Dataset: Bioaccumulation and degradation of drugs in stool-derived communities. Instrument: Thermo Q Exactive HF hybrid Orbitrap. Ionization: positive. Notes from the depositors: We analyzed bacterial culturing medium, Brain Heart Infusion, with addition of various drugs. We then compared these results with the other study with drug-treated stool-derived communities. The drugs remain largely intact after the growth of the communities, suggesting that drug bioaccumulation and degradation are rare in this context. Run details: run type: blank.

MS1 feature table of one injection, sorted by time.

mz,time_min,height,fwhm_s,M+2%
126.1367,3.06,6.8e4,10,-
206.0895,3.06,5.1e4,3,-
332.9339,3.06,4.1e4,9,-
129.0912,3.06,3.6e4,5,-
178.1227,3.06,3.4e4,3,-
206.1665,3.06,2.9e4,2,-
160.0970,3.06,2.7e4,2,-
252.1232,3.07,4.9e4,5,-
88.0220,3.07,4.2e4,7,-
233.9598,3.07,4.2e4,3,-
188.1072,3.07,3.8e4,7,-
237.1847,3.07,2.9e4,4,-
164.9206,3.08,1.0e5,2,-
202.9972,3.08,5.6e4,2,-
295.2116,3.08,3.8e4,5,-
157.0856,3.08,3.1e4,3,-
87.0557,3.08,3.0e4,3,-
142.9387,3.08,2.9e5,2,-
261.9084,3.08,1.4e5,2,-
313.8795,3.08,1.2e5,2,-
291.8977,3.08,9.5e4,3,-
236.9479,3.08,8.0e4,2,-
361.8323,3.08,5.6e4,3,-
142.0864,3.08,4.4e4,9,-
157.1224,3.08,4.0e4,8,-
123.0405,3.08,3.9e4,5,-
139.0504,3.08,3.9e4,4,-
180.1642,3.08,3.7e4,5,-
332.1492,3.08,3.5e4,4,-
256.9291,3.08,3.2e4,2,-
242.8636,3.08,3.1e4,2,-
234.9473,3.09,4.1e5,2,-
128.0195,3.09,1.1e5,6,-
110.0090,3.09,1.1e5,7,-
332.9240,3.09,8.4e4,2,-
92.0581,3.09,3.9e4,6,-
364.1758,3.09,3.1e4,4,-
334.8720,3.10,1.4e5,3,-
360.1809,3.10,5.8e4,11,-
108.0811,3.10,3.2e4,3,-
273.9496,3.10,6.3e4,7,-
227.1642,3.10,4.9e4,14,-
138.0551,3.10,4.2e4,12,-
202.1075,3.10,4.0e4,4,-
155.0303,3.10,3.4e4,3,-
232.1542,3.10,2.9e4,8,-
291.9071,3.11,1.0e5,10,-
169.0460,3.11,8.1e4,7,-
95.0608,3.11,5.2e4,11,-
759.2227,3.11,3.6e4,3,-
312.2381,3.11,3.5e4,4,-
133.0860,3.11,2.7e4,5,-
330.9161,3.12,8.6e4,4,-
255.9391,3.12,8.1e4,6,-
239.9356,3.12,6.0e4,29,-
163.1249,3.12,5.9e4,5,-
233.1748,3.12,5.4e4,25,-
323.9266,3.12,5.1e4,5,-
232.1137,3.12,4.4e4,10,-
118.0689,3.12,3.8e4,11,-
375.8984,3.12,3.7e4,2,-
178.0357,3.12,3.6e4,9,-
254.2230,3.12,3.5e4,4,-
388.8037,3.12,4.7e4,5,-
121.9664,3.12,4.3e4,4,-
75.0558,3.12,4.3e4,6,-
172.1697,3.12,3.8e4,3,-
326.8739,3.12,3.8e4,6,-
363.2533,3.12,3.2e4,4,-
296.9657,3.13,1.0e5,5,-
196.1264,3.13,3.5e4,8,-
131.0705,3.13,3.4e4,2,-
168.9196,3.14,8.6e4,11,-
480.8120,3.14,6.6e4,18,-
185.1175,3.14,6.1e4,4,-
356.2798,3.14,5.5e4,13,-
266.1599,3.14,4.7e4,14,-
196.1555,3.14,4.0e4,5,-
345.8477,3.14,3.9e4,3,-
216.1229,3.14,3.6e4,8,-
196.1874,3.14,3.4e4,4,-
314.8498,3.14,1.6e5,11,-
220.8912,3.14,8.9e4,20,-
382.8374,3.14,8.6e4,5,-
208.1908,3.14,4.3e4,10,-
194.1389,3.14,3.8e4,5,-
407.8200,3.15,1.0e5,28,-
286.8550,3.15,6.6e4,26,-
289.8896,3.15,5.4e4,8,-
216.1597,3.15,5.1e4,14,-
244.1911,3.15,5.1e4,16,-
158.9852,3.15,4.9e4,15,-
684.2029,3.15,4.6e4,11,-
69.0453,3.15,4.6e4,13,-
464.7571,3.15,4.4e4,6,-
501.8074,3.15,4.2e4,3,-
180.1548,3.15,3.9e4,3,-
377.8296,3.15,3.8e4,2,-
206.0671,3.15,3.2e4,3,-
253.9628,3.15,3.0e4,3,-
97.9691,3.16,3.6e5,32,-
339.8605,3.16,1.6e5,22,-
364.7979,3.16,8.1e4,7,-
505.7494,3.16,4.8e4,7,-
239.1644,3.16,4.7e4,3,-
357.8234,3.16,4.5e4,6,-
160.1810,3.16,3.7e4,5,-
108.0811,3.16,2.8e4,2,-
305.8996,3.17,3.9e5,24,-
183.9892,3.17,3.9e5,31,-
77.0396,3.17,2.1e5,11,-
285.8936,3.17,1.2e5,11,-
405.8242,3.17,1.0e5,10,-
113.0600,3.17,5.4e4,11,-
219.1574,3.17,5.2e4,5,-
433.8193,3.17,4.6e4,6,-
353.8808,3.17,4.0e4,5,-
437.7960,3.17,3.8e4,5,-
348.0287,3.17,3.8e4,8,-
355.8765,3.17,3.1e5,9,-
380.8870,3.17,1.4e5,19,-
326.9202,3.17,1.3e5,8,-
332.8604,3.17,8.4e4,10,-
361.8426,3.17,7.0e4,9,-
246.8627,3.17,6.3e4,21,-
447.3470,3.17,4.2e4,3,-
464.7234,3.17,4.2e4,10,-
179.0915,3.17,3.9e4,4,-
183.1380,3.18,6.3e4,44,-
196.1550,3.18,4.7e4,4,-
407.8481,3.18,4.5e4,8,-
481.7256,3.18,3.3e4,3,-
214.1009,3.19,3.2e5,52,-
359.8190,3.19,1.8e5,18,-
198.1768,3.19,1.3e5,20,-
142.9591,3.19,1.0e5,26,-
318.7924,3.19,7.5e4,21,-
363.2532,3.19,5.8e4,5,-
232.9614,3.19,4.1e4,8,-
143.0816,3.19,3.6e4,10,-
235.1374,3.19,3.5e4,8,-
186.9564,3.19,5.2e4,11,-
129.9587,3.19,4.4e4,13,-
386.7798,3.19,4.2e4,4,-
244.1547,3.19,4.2e4,10,-
99.0808,3.19,4.0e4,3,-
224.1495,3.19,4.0e4,7,-
96.0529,3.19,3.9e4,3,-
213.0774,3.19,3.9e4,13,-
77.0395,3.20,2.3e5,3,-
214.1054,3.20,1.8e5,26,-
336.8028,3.20,8.7e4,23,-
252.0453,3.20,7.6e4,7,-
163.1249,3.20,6.5e4,8,-
197.1673,3.20,5.2e4,11,-
152.9948,3.20,3.7e4,9,-
213.2091,3.20,3.3e4,4,-
288.8912,3.21,6.8e4,11,-
444.8078,3.21,6.7e4,10,-
118.0689,3.21,6.3e4,11,-
267.1724,3.21,4.3e4,5,-
214.0705,3.22,1.3e5,6,-
111.9686,3.22,7.1e4,25,-
439.7852,3.22,6.6e4,25,-
88.0220,3.22,4.0e4,5,-
81.0704,3.22,3.7e4,4,-
207.1746,3.22,2.8e4,3,-
157.9739,3.22,1.2e5,18,-
214.1133,3.22,8.7e4,8,-
230.8902,3.22,8.0e4,13,-
236.9070,3.22,5.7e4,9,-
462.1468,3.22,5.3e4,19,-
460.7806,3.22,4.6e4,8,-
304.9157,3.22,3.9e4,2,-
153.1275,3.22,3.8e4,6,-
312.9431,3.23,2.6e5,13,-
417.8470,3.23,2.2e5,12,-
289.9271,3.23,1.6e5,12,-
298.8774,3.23,1.4e5,13,-
404.8164,3.23,8.9e4,29,-
248.9008,3.23,7.9e4,12,-
196.1828,3.23,6.5e4,7,-
196.1557,3.23,5.4e4,5,-
152.9472,3.23,5.4e4,18,-
151.0755,3.23,5.1e4,4,-
316.8882,3.23,4.4e4,5,-
339.9042,3.24,1.2e5,13,-
193.9738,3.24,6.4e4,6,-
401.8742,3.24,4.7e4,2,-
188.1071,3.24,4.5e4,7,-
200.1280,3.24,4.3e4,5,-
271.9166,3.24,4.3e5,14,-
196.1615,3.24,8.0e4,16,-
255.9444,3.24,6.3e4,2,-
107.0859,3.24,6.1e4,24,-
129.0911,3.24,5.1e4,18,-
204.1593,3.24,4.9e4,3,-
99.5314,3.24,4.2e4,5,-
140.1071,3.24,3.6e4,5,-
139.9633,3.25,2.8e5,29,-
